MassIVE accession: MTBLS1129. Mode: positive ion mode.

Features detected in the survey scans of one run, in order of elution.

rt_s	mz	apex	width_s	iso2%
246	544.661	3.4e3	2	-
246	542.182	3.3e3	2	-
246	656.805	8.3e3	2	-
246	657.008	8.0e3	2	-
246	655.815	7.7e3	2	-
246	647.011	6.8e3	2	-
246	551.171	5.9e3	2	-
246	550.178	5.5e3	2	-
246	544.005	4.8e3	2	-
246	549.521	4.5e3	2	-
246	657.207	4.4e3	2	-
246	543.830	4.4e3	2	-
246	656.213	3.8e3	1	-
246	655.614	3.6e3	2	-
246	815.256	3.5e3	2	-
246	816.754	3.1e3	2	-
246	547.340	3.1e3	2	-
246	658.202	3.0e3	1	-
247	557.681	9.3e3	2	-
247	665.609	8.6e3	2	-
247	664.619	8.2e3	3	-
247	239.966	7.6e3	4	-
247	665.811	7.5e3	2	-
247	557.850	5.9e3	2	-
247	550.346	5.6e3	3	-
247	666.805	5.5e3	2	-
247	557.024	4.7e3	2	-
247	558.343	4.4e3	2	-
247	826.267	4.4e3	2	-
247	556.858	4.3e3	2	-
247	666.009	4.2e3	2	-
247	837.524	4.0e3	2	-
247	827.504	4.0e3	3	-
247	665.018	3.8e3	2	-
247	562.176	3.3e3	2	-
247	559.170	3.2e3	2	-
247	554.021	3.1e3	2	-
247	674.417	9.2e3	2	-
247	565.021	9.0e3	2	-
247	674.617	7.3e3	2	-
247	665.409	6.2e3	2	-
247	664.822	5.7e3	2	-
247	565.678	5.6e3	2	-
247	664.417	4.1e3	2	-
247	673.222	4.0e3	2	-
247	674.818	3.9e3	2	-
247	561.525	3.2e3	2	-
247	838.262	3.1e3	2	-
247	572.356	9.5e3	2	-
247	683.222	8.3e3	3	-
247	673.627	7.2e3	1	-
247	682.227	6.9e3	2	-
247	564.194	6.4e3	2	-
247	674.213	5.9e3	2	-
247	683.018	5.4e3	2	-
247	565.848	5.4e3	2	-
247	684.214	5.4e3	2	-
247	564.853	5.3e3	2	-
247	566.671	4.7e3	2	-
247	564.027	4.0e3	1	-
247	569.519	3.7e3	2	-
247	673.829	3.7e3	1	-
247	682.031	3.7e3	2	-
247	568.693	3.3e3	1	-
247	848.023	3.3e3	2	-
248	296.118	8.7e3	2	-
248	579.861	8.5e3	2	-
248	571.533	8.0e3	2	-
248	573.186	7.5e3	2	-
248	692.228	7.5e3	2	-
248	691.237	7.2e3	2	-
248	682.430	6.9e3	2	-
248	572.187	6.7e3	2	-
248	691.827	5.7e3	2	-
248	573.015	5.4e3	2	-
248	693.218	5.1e3	2	-
248	693.019	4.9e3	2	-
248	683.623	4.7e3	2	-
248	692.424	4.2e3	2	-
248	684.415	4.2e3	2	-
248	690.834	4.2e3	2	-
248	859.534	3.9e3	2	-
248	849.763	3.8e3	2	-
248	574.174	3.7e3	2	-
248	580.855	3.6e3	2	-
248	692.817	3.3e3	2	-
248	579.692	1.0e4	3	-
248	580.521	8.5e3	2	-
248	579.534	7.0e3	2	-
248	578.869	6.4e3	2	-
248	587.689	5.9e3	3	-
248	691.032	5.9e3	2	-
248	701.029	5.8e3	2	-
248	580.355	5.7e3	2	-
248	586.040	4.9e3	2	-
248	786.593	4.4e3	14	-
248	870.537	4.2e3	2	-
248	578.699	4.1e3	2	-
248	701.227	4.1e3	1	-
248	700.237	4.1e3	2	-
248	588.521	3.6e3	2	-
248	859.282	3.5e3	2	-
248	590.700	3.5e3	2	-
248	576.032	3.4e3	1	-
248	581.683	3.2e3	1	-
248	587.034	1.3e4	2	-
248	587.859	8.5e3	2	-
248	593.715	7.8e3	2	-
248	299.110	7.8e3	3	-
248	586.866	7.6e3	2	-
248	700.833	7.3e3	2	-
248	700.042	6.8e3	2	-
248	595.364	6.3e3	2	-
248	699.841	6.2e3	2	-
248	709.640	6.2e3	2	-
248	586.544	5.4e3	2	-
248	701.830	5.3e3	2	-
248	709.831	5.2e3	2	-
248	700.628	4.6e3	2	-
248	860.520	4.0e3	2	-
248	594.869	3.8e3	3	-
248	583.541	3.5e3	1	-
248	871.786	3.3e3	1	-
248	591.360	3.1e3	3	-
248	594.376	1.1e4	2	-
248	593.546	9.6e3	2	-
248	601.704	9.4e3	3	-
248	594.206	8.5e3	3	-
248	708.648	6.1e3	2	-
248	718.442	5.7e3	2	-
248	708.843	5.6e3	2	-
248	710.039	3.9e3	2	-
248	699.641	3.8e3	2	-
248	126.992	3.7e3	3	-
248	596.024	3.5e3	2	-
248	594.046	3.2e3	2	-
249	601.711	1.1e4	3	-
249	609.211	1.1e4	2	-
249	601.540	7.5e3	3	-
249	601.050	7.1e3	2	-
249	595.044	6.9e3	3	-
249	602.535	6.8e3	3	-
249	717.650	5.2e3	2	-
249	602.371	5.1e3	2	-
249	718.638	5.0e3	1	-
249	727.046	4.3e3	2	-
249	726.456	4.0e3	2	-
249	719.632	3.6e3	2	-
249	602.873	3.6e3	2	-
249	596.195	3.6e3	2	-
249	718.244	3.6e3	2	-
249	892.552	3.4e3	2	-
249	719.431	3.4e3	2	-
249	893.544	3.3e3	2	-
249	718.843	3.2e3	3	-
249	603.194	3.2e3	2	-
249	609.051	1.1e4	2	-
249	608.384	7.8e3	2	-
249	610.040	7.1e3	2	-
249	609.870	7.0e3	2	-
249	605.552	4.9e3	2	-
249	608.057	4.8e3	2	-
249	726.261	4.7e3	2	-
249	727.446	4.4e3	2	-
249	735.261	3.8e3	2	-
249	735.063	3.5e3	2	-
249	608.716	3.0e3	2	-
249	616.382	8.1e3	2	-
249	616.549	7.8e3	2	-
249	617.209	7.0e3	2	-
249	615.560	6.9e3	2	-
249	615.724	5.9e3	2	-
249	737.047	4.0e3	2	-
249	736.253	3.9e3	2	-
249	623.227	3.7e3	2	-
249	615.890	3.7e3	1	-
249	613.703	3.4e3	2	-
249	735.853	3.3e3	2	-
249	257.979	3.1e3	3	-
250	623.718	8.4e3	3	-
250	623.885	7.5e3	2	-
250	623.064	6.7e3	2	-
250	624.717	6.0e3	2	-
250	630.235	5.3e3	2	-
250	631.716	4.3e3	2	-
250	744.865	4.1e3	2	-
250	744.062	3.8e3	2	-
250	745.056	3.7e3	2	-
250	631.391	3.6e3	2	-
250	620.062	3.1e3	1	-
250	618.039	3.0e3	1	-
250	638.229	4.7e3	2	-
250	637.735	4.1e3	1	-
250	632.219	4.0e3	2	-
250	630.069	3.6e3	1	-
250	753.663	3.5e3	2	-
250	375.232	6.2e3	3	-
250	638.396	5.7e3	2	-
250	637.571	5.6e3	2	-
250	645.895	4.4e3	2	-
